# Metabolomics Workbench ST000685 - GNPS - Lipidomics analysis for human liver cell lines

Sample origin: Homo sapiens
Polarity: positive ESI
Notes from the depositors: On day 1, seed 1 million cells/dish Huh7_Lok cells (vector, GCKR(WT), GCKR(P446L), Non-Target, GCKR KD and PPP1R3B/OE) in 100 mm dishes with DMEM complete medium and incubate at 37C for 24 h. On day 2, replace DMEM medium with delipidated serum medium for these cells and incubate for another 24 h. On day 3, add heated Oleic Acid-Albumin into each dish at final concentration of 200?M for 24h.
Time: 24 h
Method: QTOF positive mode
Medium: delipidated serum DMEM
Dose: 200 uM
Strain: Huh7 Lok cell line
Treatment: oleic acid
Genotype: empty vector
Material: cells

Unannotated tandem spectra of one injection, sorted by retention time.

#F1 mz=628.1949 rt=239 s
149.0474 5
177.1250 4
207.0313 5
223.0642 24
225.0430 5
266.9987 25
281.0505 12
297.0783 10
299.0662 11
302.1464 4
341.0188 16
355.0692 100
359.0235 4
371.1000 95
389.1111 4
415.2522 10
429.0905 18
445.1218 25
453.3491 5
507.9159 5
568.2827 6
568.2964 8
569.2971 7
593.1587 13
610.3382 12
610.4690 5
611.4440 7
628.1935 99

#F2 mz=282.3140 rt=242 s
59.0515 2
85.1021 1
97.1033 1
134.0934 1
139.0459 1
149.0249 5
150.0247 6
151.0277 8
151.0439 1
152.0308 11
169.0569 1
180.9774 8
208.0948 1
222.0054 1
240.2688 2
264.2630 3
265.1627 2
282.3152 100

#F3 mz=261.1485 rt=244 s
98.9756 100
99.9779 11
140.0027 17
141.0041 13
149.0202 11
158.9930 7
159.0310 32
159.9992 3
160.0322 7
177.0058 11

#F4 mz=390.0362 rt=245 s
149.0223 100
167.0325 24
279.1594 4
279.1759 4
355.2580 6

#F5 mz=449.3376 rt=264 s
59.0620 100
59.0844 6
184.0740 11
393.2970 4
416.9840 4
431.3444 4

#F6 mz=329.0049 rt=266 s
98.9842 17
149.0235 15
174.9915 17
176.9895 4
250.9998 4
252.9966 5
312.3253 100
329.0026 13

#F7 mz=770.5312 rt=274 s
146.9806 1
184.0724 2
585.4913 1
587.4644 19
711.4560 14
752.4644 1
752.5186 1
768.0414 1
770.5304 100

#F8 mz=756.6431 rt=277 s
284.3309 100
756.6412 80

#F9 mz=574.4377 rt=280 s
60.0860 1
102.1015 1
102.1280 46
149.0180 1
284.3296 3
299.2523 2
305.1207 4
361.1899 4
417.2405 2
417.2632 1
427.2907 1
427.3103 5
473.3191 11
514.4044 2
574.4365 100

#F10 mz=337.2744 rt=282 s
59.0621 13
59.0771 2
67.0561 4
69.0751 2
95.0855 2
107.0865 2
119.0885 1
121.1037 2
123.1151 4
133.1025 2
135.1198 2
175.1423 2
216.9373 2
216.9501 3
245.2260 5
320.2870 1
337.2720 100

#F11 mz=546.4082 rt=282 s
74.0981 15
74.1089 2
162.9474 5
184.0709 5
247.2047 9
511.3928 11
529.3664 21
546.4077 100

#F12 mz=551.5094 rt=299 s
58.0664 1
58.0770 2
140.1443 5
239.1651 2
267.1908 2
281.2951 5
282.2798 12
295.2741 6
296.2573 15
299.3038 4
313.2724 2
313.2867 4
473.4316 1
487.4166 1
490.8078 1
494.9453 2
495.4380 6
533.5046 1
549.6844 2
551.5099 100

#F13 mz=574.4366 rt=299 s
88.1122 13
203.0893 1
205.0837 1
242.2494 1
256.2648 1
279.1584 1
285.1666 1
299.2577 1
474.3454 1
526.4085 1
556.4210 1
572.6454 1
574.4338 100

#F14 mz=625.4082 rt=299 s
105.0689 19
119.0491 2
119.0871 1
131.0555 1
131.0894 1
173.1340 1
187.1139 1
341.3065 6
495.3970 2
495.4148 2
503.3261 2
519.3254 1
552.5029 2
565.3284 2
625.4095 100

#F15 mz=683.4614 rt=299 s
59.0616 9
184.0715 6
264.2682 5
264.2769 1
265.2735 3
284.3323 3
285.3308 2
494.3944 5
500.4478 9
503.5023 4
623.3201 3
623.3395 4
624.3953 1
624.4330 9
683.4649 100

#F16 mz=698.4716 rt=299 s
74.0955 1
86.0991 2
146.9791 5
184.0732 5
284.3419 2
413.1991 1
493.4246 11
493.4487 2
513.8010 1
514.4625 5
515.4055 19
515.4594 21
638.4432 4
638.4778 1
639.3995 15
639.4544 37
655.3686 1
696.2280 1
696.2615 1
698.4781 100

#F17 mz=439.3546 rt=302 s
88.1135 3
155.1029 4
178.1181 6
282.2796 2
376.3146 10
379.3538 4
439.3563 100

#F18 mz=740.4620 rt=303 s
162.9560 3
184.0726 4
203.1783 1
284.3320 1
313.2709 2
339.2854 2
535.5028 1
556.4797 3
557.3998 1
557.4235 2
557.4701 9
597.5663 1
599.5057 25
681.3916 21
681.4225 2
681.4677 14
722.4783 1
740.4663 100

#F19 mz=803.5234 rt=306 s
184.0726 85
185.0756 13
293.2271 6
301.1443 2
311.2365 5
339.2890 68
385.2732 40
413.2657 100
475.2820 4
644.5308 7
662.5375 6
743.4456 4
767.5401 3
769.5510 4
785.5169 13
785.5873 100
800.9590 5
800.9903 3

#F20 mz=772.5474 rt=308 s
146.9801 1
184.0726 3
313.2729 1
549.5056 1
587.4987 1
589.4797 17
685.4190 1
713.4729 15
754.5378 1
772.5460 100

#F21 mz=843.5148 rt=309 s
184.0724 12
185.0751 1
339.2903 1
385.2738 1
407.2536 1
457.2391 1
459.2494 10
481.2299 1
505.2316 22
507.2471 1
697.5248 1
713.4647 2
783.4582 1
783.4855 1
784.4639 1
807.5749 1
809.5885 5
825.5415 1
825.5858 12
843.5143 100

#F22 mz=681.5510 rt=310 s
468.4756 2
474.4715 1
492.4793 2
498.4851 18
516.4955 1
622.4763 32
681.5520 100

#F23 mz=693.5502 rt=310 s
86.0973 1
125.0047 1
184.0725 29
184.0949 1
414.2654 9
468.4636 1
498.4852 10
510.4847 3
675.5331 4
693.5468 100

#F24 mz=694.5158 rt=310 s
125.0022 1
184.0728 6
185.0743 1
236.2375 1
280.2643 3
301.1565 1
346.0087 1
418.2058 2
419.2463 1
448.7823 3
449.2778 1
474.4682 7
475.4695 2
492.4754 6
511.4848 1
579.5331 11
610.3872 1
635.4088 1
654.3943 1
654.4167 2
655.4222 1
659.3447 1
664.9745 5
665.4829 2
692.2818 2
692.7980 2
694.5162 100

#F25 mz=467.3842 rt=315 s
67.0587 1
81.0697 1
123.1143 1
135.1148 1
141.0881 1
184.0739 2
253.2114 1
313.2755 1
385.2935 1
407.3056 5
407.3783 2
417.3720 9
425.1492 1
425.3311 2
426.3460 1
435.3829 4
437.7189 1
449.3850 1
450.3384 1
450.3904 2
450.4298 3
467.3850 100

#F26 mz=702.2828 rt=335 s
184.0734 100
185.0766 15
684.5391 5

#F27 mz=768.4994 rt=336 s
162.9557 3
184.0735 7
339.2884 1
343.2596 1
345.2790 1
547.4698 2
569.4558 2
585.4276 1
625.5145 1
627.5342 31
709.4214 19
752.5140 1
768.4941 100

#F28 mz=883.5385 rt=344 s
184.0737 4
262.0482 3
283.0176 9
566.2139 1
569.4575 2
601.5209 1
604.5350 8
605.5356 8
606.5464 8
623.5059 9
651.5377 8
695.5046 1
720.4173 1
752.5129 2
753.5344 1
764.4727 1
823.4288 2
823.4564 8
823.5242 19
824.5409 1
866.5775 10
866.6075 1
883.5343 100

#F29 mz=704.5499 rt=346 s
124.9996 3
184.0727 100
185.0756 22
686.5662 3
702.3087 3

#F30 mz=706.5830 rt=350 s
124.9997 1
184.0729 53
185.0759 24
186.0772 19
187.0802 3
688.5739 2
706.5830 100

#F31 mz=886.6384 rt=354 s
184.0726 15
367.1410 1
685.5642 1
701.5527 1
703.5759 19
886.6432 100

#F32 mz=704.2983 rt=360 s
124.9996 3
184.0727 100
185.0755 29
686.5652 5
702.3047 2

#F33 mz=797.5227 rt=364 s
184.0738 100
185.0777 16
186.0779 14
198.0889 6
549.4857 2
595.4888 4
628.5392 5
656.5737 6
728.5231 4
737.4337 3
738.4229 5
738.4473 15
779.5533 3
782.5605 8
797.5200 77

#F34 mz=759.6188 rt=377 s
86.0975 4
124.9997 8
184.0724 100
184.9578 5
185.0746 35
757.1287 11

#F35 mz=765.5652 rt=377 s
579.5342 2
580.5380 24
623.5029 8
624.5067 100

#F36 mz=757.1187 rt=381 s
184.0728 100
185.0761 12
576.5001 2

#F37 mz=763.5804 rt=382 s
125.0003 1
164.0076 3
184.0731 17
185.0764 8
186.0772 11
187.0801 3
188.0842 1
313.2750 1
463.2243 1
577.5168 2
578.5223 15
579.5330 3
600.5057 3
621.4833 1
622.4875 24
623.5011 3
640.5043 1
719.4578 1
720.4639 12
746.5510 1
758.5660 1
760.5742 1
761.0349 1
761.0804 1
761.1102 1
763.5828 100

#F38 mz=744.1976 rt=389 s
184.0714 14
549.4856 3
575.5029 3
601.5175 11
602.5207 23
603.5256 100

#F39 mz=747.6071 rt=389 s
86.0966 2
124.9986 5
184.0715 100
185.0741 40
745.1639 7

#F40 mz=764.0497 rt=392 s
164.0075 5
579.5334 100
601.5192 8
623.5013 56
721.4767 15

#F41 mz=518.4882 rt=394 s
81.0714 3
94.0721 1
236.2396 2
250.2590 10
254.2453 4
256.2532 5
262.2525 37
264.2662 24
280.2641 10
282.2712 3
310.3011 4
500.4621 11
501.3686 2
518.4926 100

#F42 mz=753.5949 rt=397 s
125.0002 4
146.9814 1
184.0727 22
339.2880 2
419.2561 3
478.2546 1
478.3279 26
479.3314 3
496.3454 2
530.5375 1
551.5020 5
570.4551 1
570.5212 19
590.5202 1
612.5017 3
613.5175 35
625.4218 6
625.9258 3
640.2658 3
694.5145 34
710.4805 2
713.4379 4
714.4619 1
734.5608 3
734.5829 1
751.1116 1
751.1523 1
753.5860 100

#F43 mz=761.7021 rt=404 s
86.0977 4
124.9995 8
184.0722 100
184.9564 9
185.0745 29
497.3419 2
759.1389 13

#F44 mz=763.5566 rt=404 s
124.9992 3
184.0728 100
185.0757 52
186.0772 40
187.0799 6
761.1360 5

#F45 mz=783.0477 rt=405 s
86.0980 3
146.9806 22
184.0728 31
185.0761 3
467.2512 3
577.5190 9
578.5215 27
599.5001 30
600.5042 73
641.5418 4
642.5435 7
723.4936 33
724.4967 100
761.5973 3
762.5952 2
781.0312 5

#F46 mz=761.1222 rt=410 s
124.9995 5
184.0728 100
185.0755 29
759.1378 6

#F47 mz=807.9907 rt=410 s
146.9807 12
184.0727 12
339.2883 3
467.2529 3
504.3447 2
603.5359 21
625.5154 78
627.5366 7
749.5090 100
805.9720 3

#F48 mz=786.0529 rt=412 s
86.0980 4
125.0004 8
184.0731 100
184.9576 10
504.3459 4
522.3566 7
603.5351 2
784.0727 18

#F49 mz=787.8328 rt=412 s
86.0980 4
125.0002 8
184.0730 100
184.9573 7
185.0751 30
522.3558 2
523.3596 3
785.0726 12

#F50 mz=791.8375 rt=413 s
650.5201 2
651.5361 100

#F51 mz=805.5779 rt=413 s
184.0735 3
185.0749 1
214.0829 1
363.1826 1
445.2697 1
478.3266 1
504.2816 1
504.3082 1
504.3457 21
505.3463 2
523.3143 1
530.3640 1
577.5184 7
603.5343 5
604.5377 1
605.5398 1
607.2149 1
620.5712 4
651.5391 3
664.4471 7
664.5345 1
664.9442 1
666.2877 2
718.5325 4
765.4786 2
766.4777 1
786.6053 1
805.5751 100
